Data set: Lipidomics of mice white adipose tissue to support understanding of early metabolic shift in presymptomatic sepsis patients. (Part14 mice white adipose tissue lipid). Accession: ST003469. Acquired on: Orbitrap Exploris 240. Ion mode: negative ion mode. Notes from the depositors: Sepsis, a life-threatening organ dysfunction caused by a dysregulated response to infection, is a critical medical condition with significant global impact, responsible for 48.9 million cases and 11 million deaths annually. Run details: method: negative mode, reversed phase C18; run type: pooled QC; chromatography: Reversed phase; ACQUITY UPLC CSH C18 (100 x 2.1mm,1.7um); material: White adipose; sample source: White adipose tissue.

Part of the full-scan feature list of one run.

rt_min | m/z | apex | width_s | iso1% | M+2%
13.37 | 1234.193 | 6.0e5 | 14 | - | -
13.37 | 1102.189 | 3.9e5 | 12 | - | -
13.37 | 1260.134 | 3.8e5 | 9 | - | -
13.38 | 1211.156 | 7.9e5 | 21 | - | -
13.38 | 1250.105 | 5.8e5 | 6 | 105 | -
13.38 | 1312.070 | 4.4e5 | 11 | - | -
13.38 | 1262.133 | 4.2e5 | 7 | 83 | -
13.39 | 817.158 | 9.4e5 | 4 | 67 | 54
13.39 | 1092.154 | 6.5e5 | 6 | - | -
13.39 | 249.978 | 6.4e5 | 23 | - | -
13.39 | 728.108 | 3.1e5 | 12 | - | -
13.40 | 1181.196 | 1.4e6 | 5 | - | -
13.40 | 1093.149 | 9.4e5 | 5 | 100 | -
13.40 | 1117.053 | 6.0e5 | 6 | - | -
13.40 | 609.558 | 5.8e5 | 5 | 39 | -
13.40 | 878.214 | 3.3e5 | 6 | - | -
13.41 | 1026.051 | 1.0e6 | 4 | 92 | -
13.41 | 1084.163 | 8.5e5 | 5 | - | -
13.41 | 1241.075 | 5.4e5 | 9 | 91 | 82
13.41 | 1123.207 | 4.1e5 | 7 | - | -
13.41 | 1240.072 | 3.8e5 | 10 | - | -
13.42 | 873.670 | 2.7e6 | 4 | 45 | 23
13.42 | 954.124 | 2.1e6 | 5 | 64 | 48
13.42 | 953.122 | 2.1e6 | 5 | - | -
13.42 | 1161.056 | 1.5e6 | 5 | 111 | 78
13.42 | 1170.083 | 1.1e6 | 6 | 92 | 79
13.42 | 1026.305 | 7.4e5 | 5 | - | -
13.42 | 981.117 | 6.8e5 | 6 | 68 | 52
13.42 | 1150.026 | 6.3e5 | 4 | 85 | -
13.42 | 846.622 | 6.2e5 | 5 | - | -
13.42 | 1027.273 | 5.3e5 | 5 | - | -
13.42 | 1183.197 | 5.1e5 | 15 | - | -
13.42 | 1167.213 | 4.1e5 | 6 | - | -
13.42 | 941.656 | 3.7e5 | 4 | - | -
13.42 | 1116.293 | 3.6e5 | 3 | - | -
13.42 | 870.622 | 3.3e5 | 4 | - | -
13.43 | 1139.153 | 3.2e6 | 6 | 111 | -
13.43 | 1061.138 | 3.1e6 | 5 | 85 | 100
13.43 | 1160.056 | 1.3e6 | 5 | - | -
13.43 | 1091.151 | 1.1e6 | 6 | - | -
13.43 | 1152.023 | 9.3e5 | 5 | 49 | 52
13.43 | 1115.055 | 5.6e5 | 5 | 71 | -
13.43 | 1119.057 | 3.2e5 | 4 | - | -
13.43 | 1261.134 | 3.1e5 | 8 | - | -
13.44 | 778.575 | 1.6e6 | 5 | 45 | -
13.44 | 802.575 | 7.1e5 | 3 | 49 | -
13.44 | 847.654 | 5.0e5 | 3 | - | -
13.44 | 958.228 | 3.9e5 | 3 | - | -
13.45 | 743.139 | 2.2e6 | 4 | - | -
13.45 | 744.139 | 1.7e6 | 3 | 59 | -
13.45 | 1019.221 | 9.6e5 | 3 | 68 | 90
13.45 | 843.658 | 8.7e5 | 5 | 74 | -
13.45 | 206.973 | 7.9e5 | 21 | - | -
13.45 | 1182.196 | 6.3e5 | 10 | - | -
13.45 | 833.188 | 6.0e5 | 3 | - | -
13.45 | 834.189 | 6.0e5 | 3 | - | -
13.45 | 1313.069 | 4.4e5 | 11 | 60 | -
13.50 | 1092.058 | 2.5e6 | 5 | 64 | 58
13.50 | 1055.091 | 4.5e5 | 4 | 68 | 99
13.50 | 378.918 | 4.0e5 | 11 | - | -
13.51 | 1153.187 | 3.0e6 | 16 | - | -
13.51 | 1033.183 | 2.5e6 | 5 | 87 | 59
13.51 | 1151.188 | 2.0e6 | 13 | 106 | -
13.51 | 1091.060 | 1.7e6 | 5 | - | -
13.51 | 1204.099 | 1.2e6 | 3 | 115 | -
13.51 | 1024.177 | 7.6e5 | 5 | - | -
13.51 | 1103.170 | 6.9e5 | 8 | - | -
13.51 | 1218.136 | 6.6e5 | 18 | - | -
13.51 | 1058.090 | 5.2e5 | 3 | - | -
13.51 | 1185.185 | 5.2e5 | 4 | 118 | 105
13.51 | 1184.200 | 3.2e5 | 10 | - | -
13.52 | 1031.187 | 2.3e6 | 4 | 58 | -
13.52 | 1110.117 | 2.1e6 | 5 | 108 | 75
13.52 | 1090.059 | 1.4e6 | 6 | - | -
13.52 | 1214.150 | 1.1e6 | 17 | 86 | 109
13.52 | 713.055 | 4.8e5 | 3 | - | -
13.52 | 310.931 | 3.9e5 | 8 | - | -
13.53 | 1087.210 | 6.8e5 | 4 | - | -
13.53 | 1040.196 | 5.9e5 | 5 | - | -
13.53 | 1244.073 | 4.7e5 | 11 | - | -
13.53 | 1104.154 | 3.8e5 | 12 | - | -
13.54 | 507.121 | 3.9e5 | 15 | - | -
13.55 | 1042.122 | 1.4e6 | 3 | - | -
13.55 | 1040.121 | 1.3e6 | 2 | - | -
13.55 | 461.116 | 8.7e5 | 6 | - | -
13.55 | 1429.117 | 8.5e5 | 4 | - | -
13.55 | 1051.152 | 7.2e5 | 3 | 103 | -
13.55 | 849.109 | 6.0e5 | 7 | 86 | -
13.55 | 235.926 | 5.9e5 | 4 | - | -
13.55 | 1050.150 | 5.7e5 | 3 | - | -
13.55 | 1271.223 | 4.9e5 | 5 | - | -
13.55 | 1027.244 | 4.5e5 | 6 | - | -
13.55 | 1303.203 | 4.5e5 | 7 | 95 | -
13.55 | 1070.102 | 3.1e5 | 5 | - | -
13.56 | 833.189 | 2.9e6 | 3 | 85 | 55
13.56 | 680.583 | 9.6e5 | 3 | - | -
13.56 | 1431.115 | 5.9e5 | 3 | - | -
13.56 | 1381.216 | 4.5e5 | 3 | - | -
13.57 | 1277.101 | 1.3e6 | 3 | 103 | -
13.57 | 1120.142 | 1.2e6 | 3 | - | -
13.57 | 237.812 | 3.1e5 | 3 | - | -
13.58 | 728.559 | 3.4e6 | 5 | 56 | -
13.58 | 949.163 | 2.1e6 | 3 | 96 | -
13.58 | 1041.208 | 1.2e6 | 3 | - | -
13.58 | 1118.150 | 1.0e6 | 3 | - | -
13.58 | 1130.174 | 9.5e5 | 3 | - | -
13.58 | 1040.213 | 7.8e5 | 3 | - | -
13.58 | 1108.116 | 6.6e5 | 3 | - | -
13.58 | 241.303 | 3.3e5 | 7 | - | -
13.59 | 921.150 | 2.7e6 | 3 | 89 | 78
13.60 | 1071.166 | 3.2e6 | 7 | 101 | 93
13.60 | 935.111 | 1.7e6 | 8 | - | -
13.60 | 1253.154 | 1.4e6 | 3 | - | -
13.60 | 1207.269 | 7.2e5 | 6 | - | -
13.60 | 1071.099 | 5.9e5 | 7 | - | -
13.61 | 1222.185 | 2.5e6 | 5 | 90 | 60
13.61 | 1256.145 | 1.3e6 | 10 | - | -
13.61 | 227.492 | 9.6e5 | 6 | - | -
13.61 | 952.174 | 9.4e5 | 4 | - | -
13.61 | 778.574 | 8.7e5 | 4 | - | -
13.61 | 1025.241 | 8.6e5 | 16 | - | -
13.61 | 568.089 | 8.4e5 | 5 | - | -
13.61 | 1026.089 | 8.0e5 | 5 | - | -
13.63 | 1199.285 | 2.5e6 | 3 | - | -
13.63 | 299.044 | 2.4e6 | 4 | - | -
13.63 | 203.074 | 2.0e6 | 4 | - | -
13.63 | 1325.195 | 1.7e6 | 30 | - | -
13.63 | 1228.208 | 1.4e6 | 3 | - | -
13.63 | 201.071 | 1.2e6 | 4 | - | -
13.63 | 1191.099 | 9.9e5 | 5 | 95 | -
13.63 | 997.078 | 9.8e5 | 5 | 70 | -
13.63 | 293.578 | 9.5e5 | 3 | - | -
13.63 | 293.327 | 8.9e5 | 3 | - | -
13.63 | 293.827 | 8.1e5 | 3 | - | -
13.63 | 294.077 | 7.7e5 | 3 | - | -
13.64 | 1175.112 | 2.4e6 | 3 | 81 | -
13.64 | 1221.184 | 2.0e6 | 5 | - | -
13.64 | 1133.132 | 2.0e6 | 5 | 55 | -
13.64 | 803.196 | 1.0e6 | 7 | - | -
13.64 | 995.077 | 7.1e5 | 14 | - | -
13.65 | 925.662 | 1.8e6 | 5 | 61 | -
13.65 | 1254.148 | 1.3e6 | 10 | - | -
13.65 | 1131.133 | 1.3e6 | 5 | 95 | -
13.65 | 833.188 | 1.1e6 | 3 | 72 | -
13.66 | 594.122 | 2.7e6 | 4 | - | -
13.66 | 861.182 | 2.5e6 | 3 | 81 | 69
13.66 | 706.599 | 2.4e6 | 3 | 57 | -
13.66 | 908.227 | 2.2e6 | 4 | - | -
13.66 | 639.127 | 1.2e6 | 4 | 62 | -
13.66 | 567.088 | 1.2e6 | 7 | - | -
13.66 | 996.078 | 1.1e6 | 6 | - | -
13.66 | 891.196 | 9.7e5 | 3 | - | -
13.66 | 789.145 | 7.9e5 | 3 | - | -
13.66 | 1102.270 | 7.8e5 | 10 | - | -
13.66 | 727.108 | 6.8e5 | 9 | - | -
13.66 | 954.128 | 4.9e5 | 6 | - | -
13.67 | 936.112 | 1.7e6 | 8 | 89 | 52
13.67 | 1010.130 | 1.6e6 | 7 | - | -
13.67 | 889.196 | 1.5e6 | 3 | - | -
13.67 | 899.646 | 1.4e6 | 5 | 42 | -
13.67 | 1272.207 | 1.4e6 | 10 | 116 | -
13.67 | 834.623 | 1.1e6 | 5 | 50 | -
13.67 | 859.204 | 9.2e5 | 3 | 74 | -
13.67 | 1277.197 | 5.3e5 | 5 | - | -
13.67 | 821.631 | 4.6e5 | 3 | - | -
13.67 | 950.257 | 4.3e5 | 3 | - | -
13.68 | 1152.189 | 2.4e6 | 5 | 110 | 97
13.68 | 1151.188 | 2.0e6 | 5 | - | -
13.68 | 1252.148 | 4.5e5 | 6 | - | -
13.68 | 956.121 | 3.1e5 | 9 | - | -
13.69 | 1275.207 | 1.1e6 | 7 | - | -
13.69 | 1213.157 | 7.3e5 | 6 | 87 | 73
13.70 | 1264.177 | 1.9e6 | 7 | - | -
13.70 | 1131.258 | 6.9e5 | 3 | 59 | 36
13.70 | 1129.262 | 5.3e5 | 7 | 107 | -
13.71 | 1262.180 | 1.4e6 | 8 | 110 | -
13.71 | 1257.144 | 5.1e5 | 7 | 87 | -
13.71 | 1211.153 | 4.3e5 | 7 | 83 | -
13.71 | 870.667 | 3.4e5 | 3 | - | -
13.72 | 1325.103 | 9.9e5 | 5 | - | -
13.72 | 1381.219 | 7.0e5 | 15 | - | -
13.72 | 860.638 | 5.6e5 | 7 | 57 | -
13.72 | 754.575 | 4.1e5 | 5 | - | -
13.72 | 1328.101 | 3.1e5 | 5 | - | -
13.73 | 844.651 | 1.0e6 | 4 | 41 | -
13.73 | 1290.173 | 9.3e5 | 7 | 116 | -
13.73 | 325.184 | 4.7e5 | 16 | - | -
13.73 | 1385.164 | 4.2e5 | 14 | - | -
13.73 | 886.654 | 4.1e5 | 12 | - | -
13.74 | 1009.130 | 1.5e6 | 4 | - | -
13.74 | 1295.108 | 1.1e6 | 5 | 107 | -
13.74 | 1371.146 | 1.0e6 | 5 | 55 | 29
13.74 | 1251.067 | 1.0e6 | 4 | 87 | -
13.74 | 1329.194 | 9.5e5 | 20 | 63 | 32
13.74 | 1012.133 | 9.2e5 | 13 | 42 | -
13.74 | 1104.178 | 4.6e5 | 4 | - | -
13.74 | 1146.187 | 4.5e5 | 7 | - | -
13.74 | 1067.222 | 4.3e5 | 3 | - | -
13.74 | 683.527 | 3.6e5 | 3 | - | -
13.74 | 844.605 | 3.4e5 | 4 | - | -
13.76 | 1207.060 | 2.2e6 | 4 | 73 | 41
13.76 | 1205.061 | 1.8e6 | 5 | 96 | -
13.76 | 1253.067 | 1.2e6 | 4 | 76 | 43
13.76 | 1057.245 | 7.9e5 | 3 | - | -
13.76 | 1380.221 | 7.4e5 | 15 | - | -
13.76 | 1084.148 | 5.5e5 | 4 | - | -
13.76 | 1065.221 | 4.5e5 | 3 | - | -
13.76 | 1305.209 | 4.4e5 | 14 | - | -
13.76 | 445.085 | 3.7e5 | 15 | - | -
13.76 | 1069.096 | 3.6e5 | 12 | 84 | -
13.77 | 1086.219 | 1.2e6 | 4 | 81 | 61
13.77 | 1085.218 | 9.9e5 | 4 | - | -
13.78 | 1050.151 | 9.8e5 | 4 | 75 | 68
13.78 | 1324.308 | 6.2e5 | 4 | 78 | 58
13.78 | 1174.202 | 3.4e5 | 3 | - | -
13.78 | 1194.220 | 3.4e5 | 3 | - | -
13.78 | 1323.306 | 3.2e5 | 6 | - | -
13.79 | 968.228 | 2.2e6 | 3 | 87 | 87
13.79 | 521.083 | 2.2e6 | 7 | 50 | 36
13.79 | 861.183 | 1.8e6 | 4 | 83 | 64
13.79 | 1191.097 | 1.5e6 | 4 | 85 | 85
13.79 | 661.109 | 8.3e5 | 4 | 57 | -
13.79 | 1337.067 | 6.6e5 | 6 | 118 | -
13.79 | 249.978 | 6.4e5 | 17 | - | -
13.79 | 1075.170 | 6.0e5 | 4 | - | -
13.79 | 1027.245 | 5.9e5 | 8 | 94 | 45
13.79 | 1214.134 | 5.8e5 | 3 | 66 | 62
13.79 | 1224.121 | 5.3e5 | 3 | - | -
13.79 | 978.232 | 5.1e5 | 3 | 70 | 59
13.79 | 835.188 | 4.7e5 | 3 | - | -
13.79 | 1042.123 | 4.5e5 | 4 | 49 | -
13.79 | 1040.124 | 3.6e5 | 3 | - | -
13.80 | 1222.128 | 2.5e6 | 10 | - | -
13.80 | 1429.118 | 1.8e6 | 19 | 78 | -
13.80 | 206.973 | 8.5e5 | 14 | - | -
13.80 | 787.074 | 5.3e5 | 5 | 63 | 57
13.80 | 910.653 | 3.3e5 | 4 | - | -
13.80 | 1383.077 | 3.1e5 | 5 | 100 | -
13.81 | 877.123 | 1.4e6 | 3 | - | -
13.81 | 1203.281 | 8.0e5 | 3 | 112 | 107
13.81 | 709.543 | 3.1e5 | 4 | - | -
13.82 | 1041.213 | 3.3e6 | 5 | 60 | 33
13.82 | 1040.215 | 3.1e6 | 6 | - | -
13.82 | 1077.188 | 5.4e5 | 6 | 56 | -
13.83 | 1039.215 | 2.9e6 | 6 | - | -
13.83 | 1323.106 | 1.1e6 | 4 | 114 | -
13.83 | 1302.207 | 4.3e5 | 7 | - | -
13.83 | 696.610 | 3.9e5 | 5 | - | -
13.84 | 1069.278 | 8.6e5 | 3 | 87 | 87
13.84 | 710.630 | 5.7e5 | 4 | 54 | -
13.84 | 851.109 | 4.2e5 | 13 | - | -
13.85 | 1091.222 | 3.1e6 | 3 | 86 | -
13.85 | 567.088 | 2.7e6 | 4 | 46 | 36
13.85 | 1009.130 | 1.4e6 | 5 | 96 | 92
13.85 | 1038.235 | 1.1e6 | 3 | - | -
13.85 | 638.573 | 8.7e5 | 4 | 48 | -
13.85 | 772.586 | 5.4e5 | 5 | - | -
13.85 | 1380.109 | 4.8e5 | 3 | 91 | 96
13.85 | 1441.188 | 4.4e5 | 13 | 81 | -
13.85 | 1389.004 | 4.3e5 | 3 | 104 | -
13.85 | 1144.129 | 4.1e5 | 5 | - | -
13.85 | 1399.029 | 4.0e5 | 3 | 121 | 92
13.85 | 1114.228 | 3.9e5 | 7 | - | -
13.85 | 1024.182 | 3.7e5 | 3 | - | -
13.85 | 1104.184 | 3.6e5 | 5 | - | -
13.85 | 1083.240 | 3.3e5 | 5 | - | -
13.85 | 1125.212 | 3.3e5 | 3 | - | -
13.87 | 1145.093 | 3.1e6 | 6 | - | -
13.87 | 461.116 | 2.8e6 | 4 | 42 | 23
13.87 | 694.599 | 2.5e6 | 3 | 43 | -
13.87 | 803.105 | 2.0e6 | 4 | 68 | 66
13.87 | 893.155 | 1.3e6 | 4 | 89 | 71
13.87 | 854.672 | 1.0e6 | 4 | 53 | -
13.87 | 235.926 | 5.4e5 | 15 | - | -
13.87 | 1185.326 | 3.4e5 | 5 | - | -
13.87 | 1101.051 | 3.3e5 | 3 | 84 | 75
13.88 | 1248.218 | 3.2e6 | 4 | 104 | 74
13.88 | 1247.218 | 2.6e6 | 4 | - | -
13.88 | 859.690 | 1.0e6 | 5 | 50 | -
13.88 | 684.570 | 6.0e5 | 3 | 63 | -
13.88 | 1413.163 | 5.1e5 | 5 | 118 | -
13.88 | 1166.212 | 3.3e5 | 3 | - | -
13.89 | 828.657 | 9.0e5 | 4 | 45 | -
13.89 | 1279.296 | 8.4e5 | 3 | 95 | 58
13.89 | 1471.344 | 5.9e5 | 3 | 140 | -
13.89 | 1382.219 | 5.6e5 | 16 | 82 | -
13.89 | 1379.219 | 5.5e5 | 16 | - | -
13.90 | 1263.137 | 2.5e6 | 8 | 116 | -
13.90 | 1303.209 | 6.2e5 | 13 | 83 | -
13.90 | 1193.224 | 5.5e5 | 5 | 56 | -
13.90 | 1356.188 | 4.7e5 | 5 | - | -
13.90 | 1306.210 | 3.5e5 | 14 | - | -
13.90 | 1301.204 | 3.5e5 | 8 | - | -
13.91 | 1427.117 | 1.1e6 | 20 | 125 | -
13.91 | 1431.117 | 1.0e6 | 20 | 69 | -
13.91 | 708.614 | 5.1e5 | 3 | - | -
13.91 | 1313.176 | 5.0e5 | 10 | - | -
13.91 | 833.674 | 4.4e5 | 4 | - | -
13.91 | 1473.123 | 4.0e5 | 11 | 141 | -
13.91 | 1186.327 | 3.8e5 | 5 | - | -
13.91 | 1129.261 | 3.3e5 | 3 | - | -
13.91 | 1373.155 | 3.3e5 | 5 | - | -
13.92 | 690.604 | 2.3e6 | 4 | 58 | -
13.92 | 1353.198 | 7.2e5 | 3 | 93 | -
13.92 | 1271.225 | 6.7e5 | 27 | - | -
13.93 | 1328.181 | 2.2e6 | 12 | - | -
13.94 | 1012.200 | 2.5e6 | 12 | - | -
13.94 | 1326.193 | 1.9e6 | 30 | - | -
13.94 | 877.212 | 1.5e6 | 5 | 70 | 67
13.94 | 1014.199 | 1.4e6 | 12 | 54 | -
13.94 | 1349.213 | 1.2e6 | 4 | - | -
13.94 | 227.495 | 7.0e5 | 5 | - | -
13.94 | 1388.165 | 6.1e5 | 9 | - | -
13.94 | 1375.184 | 4.1e5 | 7 | - | -
13.95 | 203.087 | 3.4e6 | 4 | - | -
13.95 | 1037.234 | 3.3e6 | 4 | 85 | 99
13.95 | 1026.250 | 2.7e6 | 4 | 87 | 41
13.95 | 299.044 | 2.5e6 | 4 | - | -
13.95 | 1248.501 | 2.4e6 | 4 | - | -
13.95 | 1011.200 | 2.2e6 | 12 | - | -
13.95 | 935.109 | 1.7e6 | 4 | - | -
13.95 | 1273.302 | 1.7e6 | 4 | 108 | 88
13.95 | 203.074 | 1.6e6 | 4 | - | -
13.95 | 1270.297 | 1.5e6 | 3 | - | -
13.95 | 1302.228 | 1.2e6 | 3 | - | -
13.95 | 1304.226 | 1.2e6 | 3 | - | -
13.95 | 664.589 | 1.1e6 | 5 | - | -
13.95 | 1041.226 | 1.0e6 | 3 | - | -
13.95 | 312.332 | 9.8e5 | 3 | - | -
13.95 | 311.833 | 7.8e5 | 3 | - | -
13.95 | 720.615 | 7.8e5 | 5 | - | -
13.95 | 312.083 | 7.8e5 | 4 | - | -
13.95 | 653.087 | 7.3e5 | 3 | - | -
13.95 | 654.088 | 5.5e5 | 5 | - | -
13.96 | 1329.175 | 1.8e6 | 9 | 79 | -
13.96 | 936.112 | 1.7e6 | 4 | 85 | 64
13.96 | 1346.221 | 1.1e6 | 6 | - | -
13.96 | 378.918 | 6.7e5 | 5 | - | -
13.96 | 201.071 | 5.8e5 | 5 | - | -
13.96 | 655.159 | 5.0e5 | 5 | - | -
13.97 | 1327.191 | 2.2e6 | 25 | - | -
13.97 | 1348.224 | 1.0e6 | 6 | - | -
13.97 | 1332.164 | 7.5e5 | 8 | - | -
13.97 | 1155.185 | 6.8e5 | 4 | - | -
13.97 | 1194.096 | 4.3e5 | 3 | - | -
13.97 | 1087.208 | 3.6e5 | 5 | - | -
13.98 | 1013.199 | 2.1e6 | 12 | - | -
13.98 | 671.099 | 1.2e6 | 6 | - | -
13.98 | 913.661 | 7.8e5 | 4 | - | -
13.98 | 667.140 | 4.7e5 | 3 | - | -
13.99 | 672.100 | 8.9e5 | 6 | 69 | -
13.99 | 1208.063 | 6.9e5 | 4 | 74 | -
13.99 | 1112.307 | 3.5e5 | 3 | - | -
14.01 | 1183.268 | 1.0e6 | 3 | 82 | 69
14.01 | 1323.108 | 7.7e5 | 3 | 123 | -
14.01 | 1186.129 | 3.1e5 | 3 | - | -
14.02 | 1196.157 | 6.9e5 | 3 | - | -
14.02 | 1205.069 | 6.8e5 | 7 | - | -
14.02 | 1163.224 | 6.8e5 | 3 | - | -
14.02 | 1254.069 | 5.7e5 | 4 | - | -
14.02 | 1194.160 | 5.4e5 | 3 | - | -
14.02 | 1296.113 | 5.0e5 | 8 | 88 | -
14.02 | 1252.068 | 4.8e5 | 5 | - | -
14.02 | 1202.192 | 4.2e5 | 3 | - | -
14.02 | 1489.083 | 3.1e5 | 10 | - | -
14.03 | 1337.195 | 9.9e5 | 6 | - | -
14.03 | 1339.191 | 8.6e5 | 7 | - | -
14.03 | 1382.216 | 5.1e5 | 4 | - | -
14.03 | 1131.133 | 4.9e5 | 6 | - | -
14.04 | 1133.133 | 5.6e5 | 6 | 69 | 41
14.04 | 858.668 | 5.2e5 | 4 | 62 | -
14.05 | 1154.164 | 1.8e6 | 4 | 97 | 89
14.05 | 1233.261 | 1.8e6 | 4 | 115 | -
14.05 | 1043.082 | 4.0e5 | 5 | - | -
14.05 | 1042.084 | 3.7e5 | 5 | - | -
14.05 | 1041.084 | 3.4e5 | 5 | - | -
14.05 | 1015.087 | 3.3e5 | 6 | - | -
14.06 | 1037.234 | 1.9e6 | 5 | - | -
14.06 | 995.077 | 1.4e6 | 6 | 95 | 95
14.06 | 1144.133 | 1.4e6 | 4 | 91 | 110
14.06 | 804.105 | 9.6e5 | 6 | - | -
14.06 | 1125.209 | 7.3e5 | 4 | 92 | 69
14.06 | 895.155 | 4.5e5 | 6 | 54 | -
14.06 | 806.104 | 3.9e5 | 10 | - | -
14.06 | 1124.231 | 3.8e5 | 4 | - | -
14.06 | 654.088 | 3.1e5 | 3 | - | -
14.07 | 1091.222 | 3.4e6 | 5 | 98 | -
14.07 | 637.589 | 3.8e5 | 5 | - | -
14.07 | 811.126 | 3.5e5 | 6 | 65 | 83
14.08 | 1209.259 | 2.3e6 | 4 | 51 | -
14.08 | 653.089 | 3.9e5 | 5 | - | -
14.08 | 1242.244 | 3.2e5 | 3 | - | -
14.09 | 1114.227 | 3.5e5 | 6 | - | -
14.10 | 1216.127 | 6.4e5 | 6 | - | -
14.10 | 696.615 | 5.2e5 | 4 | 49 | -
14.10 | 1291.159 | 3.5e5 | 9 | 81 | -
14.11 | 1369.151 | 2.6e6 | 6 | 80 | 65
14.11 | 1367.147 | 1.8e6 | 20 | - | -
14.11 | 1214.127 | 7.5e5 | 6 | - | -
14.11 | 1205.088 | 3.8e5 | 5 | - | -
